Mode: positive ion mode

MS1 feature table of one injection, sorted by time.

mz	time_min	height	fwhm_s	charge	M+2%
193.130	2.05	2.9e1	3	-	-
288.205	2.05	4.3e1	5	-	-
385.255	2.05	2.9e1	3	-	-
186.079	2.05	2.3e1	4	-	-
284.101	2.06	6.6e1	3	-	-
435.216	2.07	1.7e1	4	-	-
260.163	2.10	2.0e1	5	-	-
316.151	2.11	2.0e1	4	-	-
113.965	2.12	5.2e1	19	-	-
288.205	2.12	2.6e1	4	-	-
184.063	2.13	4.5e1	4	-	-
141.961	2.15	5.4e1	35	1	-
156.031	2.15	1.6e1	3	-	-
186.959	2.16	2.6e1	8	-	-
203.140	2.16	2.3e1	3	-	-
422.114	2.16	2.0e1	3	-	-
384.013	2.16	1.5e1	3	-	-
123.044	2.19	2.2e1	3	-	-
481.105	2.20	1.6e1	5	-	-
203.077	2.21	2.9e1	4	-	-
221.096	2.21	2.5e1	3	-	-
173.083	2.23	2.3e1	4	-	-
150.060	2.25	2.8e1	3	-	-
269.112	2.26	4.3e1	3	-	-
186.961	2.26	2.3e1	4	-	-
491.202	2.26	1.8e1	3	-	-
275.111	2.27	6.4e1	4	-	-
111.020	2.27	1.8e1	11	-	-
203.141	2.27	6.9e1	3	-	-
306.038	2.27	3.8e1	4	-	-
291.085	2.27	1.6e1	4	-	-
279.103	2.29	1.9e1	3	-	-
296.126	2.30	4.4e1	4	-	-
181.062	2.30	1.6e1	3	-	-
538.126	2.32	4.2e1	4	-	-
347.192	2.32	1.9e1	3	-	-
388.219	2.33	4.5e1	4	-	-
286.139	2.33	2.3e1	4	-	-
283.129	2.36	6.8e1	4	-	-
128.953	2.36	5.0e1	27	-	-
243.046	2.38	2.3e1	5	-	-
271.077	2.39	2.1e1	4	-	-
318.169	2.41	5.8e1	2	-	-
115.965	2.41	1.5e1	14	-	-
535.134	2.42	3.4e1	3	-	-
328.201	2.43	2.2e1	2	-	-
376.178	2.44	2.8e1	6	-	-
145.932	2.44	1.4e1	5	-	-
376.170	2.44	2.3e1	5	-	-
143.066	2.44	1.8e1	4	-	-
186.962	2.46	2.1e1	6	-	-
138.052	2.46	1.9e1	3	-	-
158.006	2.46	1.5e1	5	-	-
215.141	2.47	2.8e1	9	-	-
111.020	2.47	2.1e1	8	-	-
348.177	2.49	1.5e1	3	-	-
116.071	2.51	3.4e1	3	-	-
247.964	2.52	6.0e1	4	-	-
189.958	2.52	4.5e1	2	-	-
243.982	2.52	2.4e1	3	-	-
219.971	2.53	5.7e1	3	-	-
171.026	2.53	5.5e1	3	-	-
185.985	2.53	1.5e1	4	-	-
180.092	2.54	1.7e1	4	-	-
319.138	2.55	4.0e1	3	-	-
534.228	2.55	2.5e1	3	-	-
107.048	2.55	1.9e1	5	-	-
131.051	2.56	6.7e1	4	-	-
149.060	2.56	4.1e1	4	-	-
331.199	2.57	2.4e1	4	-	-
745.374	2.58	3.7e1	2	-	-
103.054	2.58	3.5e1	5	-	-
188.040	2.59	3.8e1	3	-	-
179.070	2.60	4.8e1	4	-	-
137.061	2.60	6.9e1	4	-	-
219.138	2.60	2.1e1	3	-	-
128.954	2.61	4.7e1	6	-	-
375.198	2.61	2.9e1	3	-	-
434.157	2.61	2.5e1	5	-	-
311.127	2.62	6.9e1	4	-	-
746.384	2.62	1.8e1	3	-	-
113.965	2.64	6.6e1	86	-	-
317.181	2.64	3.1e1	3	-	-
148.062	2.64	1.7e1	3	-	-
215.143	2.65	1.7e1	6	-	-
260.162	2.65	1.5e1	6	-	-
369.997	2.66	5.4e1	5	-	-
385.112	2.66	3.3e1	3	-	-
390.187	2.66	1.8e1	3	-	-
137.026	2.66	2.0e1	2	-	-
261.045	2.67	5.1e1	4	-	-
249.132	2.67	4.8e1	2	-	-
195.120	2.67	2.7e1	5	-	-
289.127	2.67	2.1e1	3	-	-
120.084	2.67	1.9e1	5	-	-
382.165	2.68	3.7e1	4	-	-
483.189	2.68	2.4e1	2	-	-
195.126	2.68	2.1e1	5	-	-
165.057	2.70	3.9e1	5	-	-
123.046	2.70	2.8e1	4	-	-
308.091	2.72	3.8e1	3	-	-
404.151	2.73	5.4e1	4	-	-
272.158	2.73	1.8e1	3	-	-
173.130	2.75	4.4e1	3	-	-
505.216	2.75	2.7e1	4	-	-
331.202	2.76	2.3e1	4	-	-
158.087	2.77	1.6e1	4	-	-
279.139	2.77	6.4e1	5	-	-
141.961	2.77	5.5e1	38	-	-
246.145	2.77	4.9e1	4	-	-
331.003	2.78	4.6e1	4	-	-
526.028	2.79	2.8e1	2	-	-
260.052	2.79	2.6e1	4	-	-
243.139	2.80	4.7e1	2	-	-
308.095	2.80	4.2e1	3	-	-
112.018	2.82	1.5e1	2	-	-
128.953	2.82	5.0e1	15	-	-
111.020	2.82	2.8e1	19	-	-
231.968	2.86	3.8e1	6	-	-
220.058	2.86	2.4e1	3	-	-
103.041	2.86	1.6e1	4	-	-
159.032	2.87	6.6e1	4	-	-
234.154	2.87	2.3e1	2	-	-
132.104	2.88	3.5e1	4	-	-
189.125	2.89	5.8e1	3	-	-
186.956	2.89	2.6e1	8	-	-
599.184	2.89	2.2e1	4	-	-
347.196	2.91	2.2e1	3	-	-
213.158	2.92	1.7e1	5	-	-
235.145	2.93	2.8e1	3	-	-
527.325	2.93	1.5e1	2	-	-
247.131	2.93	3.4e1	3	-	-
351.066	2.93	2.7e1	4	-	-
135.103	2.94	4.3e1	3	-	-
314.179	2.94	3.1e1	5	-	-
328.197	2.94	3.1e1	3	-	-
470.143	2.94	2.0e1	4	-	-
332.219	2.97	4.4e1	3	-	-
189.055	2.98	1.5e1	4	-	-
334.155	3.00	1.5e1	3	-	-
499.105	3.02	2.6e1	5	-	-
704.193	3.02	1.6e1	2	-	-
128.953	3.04	5.2e1	45	-	-
146.062	3.04	3.1e1	3	-	-
130.968	3.07	6.0e1	97	-	-
700.147	3.09	4.4e1	5	-	-
272.113	3.11	3.0e1	3	-	-
157.087	3.13	4.8e1	4	-	-
111.982	3.14	1.7e1	3	-	-
280.131	3.15	2.4e1	3	-	-
348.174	3.15	1.7e1	4	-	-
332.180	3.15	4.9e1	3	-	-
450.206	3.17	4.8e1	4	-	-
154.991	3.19	1.7e1	9	-	-
303.146	3.20	2.3e1	7	-	-
886.216	3.21	2.4e1	6	-	-
701.160	3.21	2.3e1	3	-	-
206.105	3.22	5.2e1	4	-	-
146.061	3.22	3.8e1	3	-	-
111.980	3.22	1.6e1	4	-	-
353.086	3.24	5.9e1	2	-	-
406.133	3.24	4.4e1	4	-	-
207.067	3.24	4.1e1	3	-	-
530.095	3.24	2.5e1	3	-	-
831.126	3.24	2.3e1	3	-	-
483.048	3.25	6.7e1	3	-	-
302.116	3.25	1.8e1	3	-	-
599.166	3.26	6.3e1	3	1	-
186.960	3.26	3.6e1	20	-	-
166.089	3.26	2.9e1	3	-	-
743.201	3.29	4.8e1	4	1	28
727.208	3.31	3.7e1	5	-	-
277.121	3.33	5.1e1	3	-	-
283.179	3.34	2.7e1	3	-	-
604.188	3.36	4.1e1	3	-	-
625.135	3.36	3.7e1	3	-	-
186.957	3.36	3.2e1	19	-	-
574.257	3.37	1.7e1	3	-	-
392.043	3.38	1.7e1	2	-	-
916.231	3.39	6.4e1	4	-	-
145.087	3.39	1.8e1	3	-	-
114.090	3.39	1.6e1	3	-	-
347.135	3.40	3.6e1	3	-	-
524.738	3.40	2.9e1	3	-	-
346.236	3.40	2.5e1	3	-	-
333.163	3.40	2.0e1	4	-	-
551.917	3.42	6.0e1	3	-	-
743.201	3.42	2.7e1	7	-	-
552.595	3.42	2.5e1	4	-	-
295.169	3.42	2.3e1	3	-	-
341.145	3.43	3.7e1	3	-	-
561.207	3.43	1.9e1	4	-	-
147.047	3.45	4.9e1	5	-	-
177.052	3.46	2.0e1	3	-	-
115.965	3.46	1.7e1	8	-	-
303.142	3.47	3.2e1	5	-	-
303.149	3.48	2.9e1	4	-	-
186.961	3.50	3.3e1	5	-	-
141.963	3.52	3.9e1	5	-	-
374.229	3.52	3.7e1	3	-	-
